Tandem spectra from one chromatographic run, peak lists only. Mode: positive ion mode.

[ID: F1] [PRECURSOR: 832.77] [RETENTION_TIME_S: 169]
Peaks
365.1057 <1000>
225.0347 <837>
207.0239 <497>
256.8213 <311>
112.8963 <267>
304.9758 <248>
241.0082 <222>
449.0604 <201>
427.0805 <190>
222.9984 <169>
258.8178 <168>
135.0033 <158>
96.9226 <153>
254.8236 <91>
114.8936 <89>
391.0546 <85>
366.1078 <84>
409.0696 <84>
450.0605 <71>
277.0907 <70>
265.0274 <70>
80.9486 <65>
//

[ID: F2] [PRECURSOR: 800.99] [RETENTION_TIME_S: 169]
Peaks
225.0348 <1000>
207.0242 <490>
365.1059 <474>
340.9510 <302>
342.9488 <245>
241.0084 <184>
322.9416 <158>
324.9378 <156>
96.9223 <112>
222.9979 <93>
282.9944 <83>
112.8963 <82>
446.9075 <73>
277.0885 <47>
366.1089 <45>
409.0685 <44>
427.0818 <43>
98.9197 <41>
208.0278 <37>
504.8634 <36>
135.0029 <35>
226.0373 <33>
//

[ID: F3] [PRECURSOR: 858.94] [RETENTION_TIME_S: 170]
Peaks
225.0348 <1000>
365.1058 <868>
207.0244 <643>
241.0091 <447>
282.9922 <425>
222.9979 <270>
264.9832 <248>
398.9096 <210>
112.8964 <209>
340.9512 <193>
400.9071 <159>
427.0807 <159>
96.9225 <156>
322.9413 <154>
382.8980 <97>
366.1089 <91>
277.0893 <87>
342.9498 <81>
305.0854 <68>
226.0373 <62>
789.1242 <54>
135.0033 <52>
//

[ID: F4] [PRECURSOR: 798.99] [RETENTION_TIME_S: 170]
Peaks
225.0346 <1000>
207.0242 <676>
365.1058 <635>
340.9525 <341>
241.0082 <335>
322.9415 <252>
222.9985 <173>
96.9224 <146>
427.0809 <137>
112.8961 <105>
277.0900 <104>
282.9922 <100>
135.0033 <93>
409.0682 <60>
264.9835 <53>
366.1072 <50>
225.0565 <49>
203.0528 <48>
226.0381 <47>
304.9745 <45>
465.0263 <36>
681.8624 <27>
//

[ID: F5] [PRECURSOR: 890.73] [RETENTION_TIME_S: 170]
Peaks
225.0344 <1000>
207.0242 <866>
365.1058 <806>
427.0813 <687>
160.0871 <670>
449.0623 <615>
530.8835 <448>
409.0700 <418>
241.0089 <288>
431.0514 <280>
366.9681 <271>
112.8962 <256>
689.2087 <247>
277.0891 <237>
222.9979 <234>
348.9570 <215>
265.0282 <181>
450.0668 <109>
428.0837 <108>
304.9764 <106>
622.2532 <103>
391.0593 <103>
//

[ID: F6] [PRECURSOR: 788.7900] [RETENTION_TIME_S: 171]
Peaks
225.0349 <1000>
207.0240 <678>
365.1051 <571>
241.0088 <289>
427.0819 <240>
96.9225 <200>
527.1592 <177>
409.0697 <173>
304.9754 <165>
277.0891 <148>
449.0616 <143>
222.9981 <139>
265.0271 <136>
92.0406 <96>
135.0032 <66>
528.1644 <66>
282.9929 <65>
112.8961 <64>
431.0496 <63>
366.1084 <62>
226.0387 <55>
247.0164 <54>
//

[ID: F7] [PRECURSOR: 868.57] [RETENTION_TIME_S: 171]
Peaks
225.0345 <1000>
207.0246 <888>
241.0086 <725>
365.1041 <635>
508.9039 <483>
490.8931 <316>
222.9982 <306>
427.0786 <300>
164.9208 <248>
96.9225 <225>
277.0908 <223>
409.0670 <217>
265.0271 <130>
112.8960 <111>
527.1635 <99>
304.9740 <97>
114.8932 <95>
135.0035 <93>
264.9835 <90>
471.0300 <80>
340.9516 <79>
344.9853 <77>
//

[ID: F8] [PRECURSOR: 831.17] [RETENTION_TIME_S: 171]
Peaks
449.0624 <1000>
225.0348 <992>
427.0791 <720>
409.0691 <688>
207.0241 <567>
365.1055 <503>
471.0444 <367>
391.0575 <337>
431.0500 <296>
241.0080 <272>
265.0260 <234>
247.0162 <193>
277.0895 <184>
229.0063 <176>
112.8962 <137>
222.9984 <135>
450.0656 <133>
388.9482 <120>
629.1255 <120>
448.9023 <71>
428.0834 <66>
96.9224 <60>
//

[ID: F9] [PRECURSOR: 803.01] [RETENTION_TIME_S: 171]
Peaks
225.0349 <1000>
207.0242 <738>
427.0810 <524>
409.0690 <466>
365.1061 <383>
304.9758 <383>
241.0089 <307>
265.0262 <249>
507.0229 <242>
391.0582 <237>
277.0896 <216>
362.9339 <200>
449.0631 <182>
431.0512 <157>
247.0166 <151>
485.0403 <150>
222.9976 <130>
96.9226 <114>
229.0061 <69>
135.0033 <68>
324.9399 <66>
112.8966 <61>
//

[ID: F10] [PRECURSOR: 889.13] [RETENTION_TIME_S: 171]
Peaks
427.0811 <1000>
225.0348 <973>
449.0617 <896>
409.0699 <723>
207.0244 <625>
366.9682 <590>
365.1058 <586>
348.9570 <528>
241.0086 <407>
304.9760 <388>
529.0038 <373>
431.0494 <331>
391.0589 <293>
277.0894 <281>
112.8965 <267>
507.0220 <264>
265.0276 <259>
629.1262 <247>
96.9225 <214>
222.9984 <195>
485.0356 <117>
428.0846 <114>
//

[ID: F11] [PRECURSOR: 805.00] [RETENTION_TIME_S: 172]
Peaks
225.0346 <1000>
207.0243 <693>
427.0807 <519>
409.0690 <445>
365.1055 <421>
241.0082 <320>
304.9757 <297>
265.0267 <244>
449.0585 <208>
391.0576 <203>
277.0899 <182>
689.2106 <178>
247.0167 <176>
485.0377 <172>
112.8960 <152>
222.9980 <145>
507.0227 <142>
229.0056 <138>
364.9325 <129>
431.0503 <121>
226.0382 <109>
92.0481 <109>
//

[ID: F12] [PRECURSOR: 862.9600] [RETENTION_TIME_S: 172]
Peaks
225.0347 <1000>
207.0246 <517>
304.9756 <439>
427.0793 <416>
241.0083 <389>
365.1052 <385>
409.0692 <295>
449.0611 <228>
277.0898 <222>
112.8961 <213>
222.9985 <203>
485.0411 <190>
306.9720 <173>
431.0485 <168>
92.0413 <129>
96.9225 <101>
265.0276 <96>
98.9200 <88>
282.9951 <78>
114.8934 <76>
366.1108 <69>
507.0192 <67>
//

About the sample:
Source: Nostoc punctiforme
Mass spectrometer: Q Exactive
Study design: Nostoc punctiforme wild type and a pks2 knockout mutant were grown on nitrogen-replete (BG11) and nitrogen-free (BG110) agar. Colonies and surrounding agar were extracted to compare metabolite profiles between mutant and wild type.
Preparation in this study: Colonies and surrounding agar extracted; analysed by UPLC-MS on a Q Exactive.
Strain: ATCC 29133 (PCC 73102)
Genotype: wild type
Dataset: Nostoc punctiforme ATCC 29133
MassIVE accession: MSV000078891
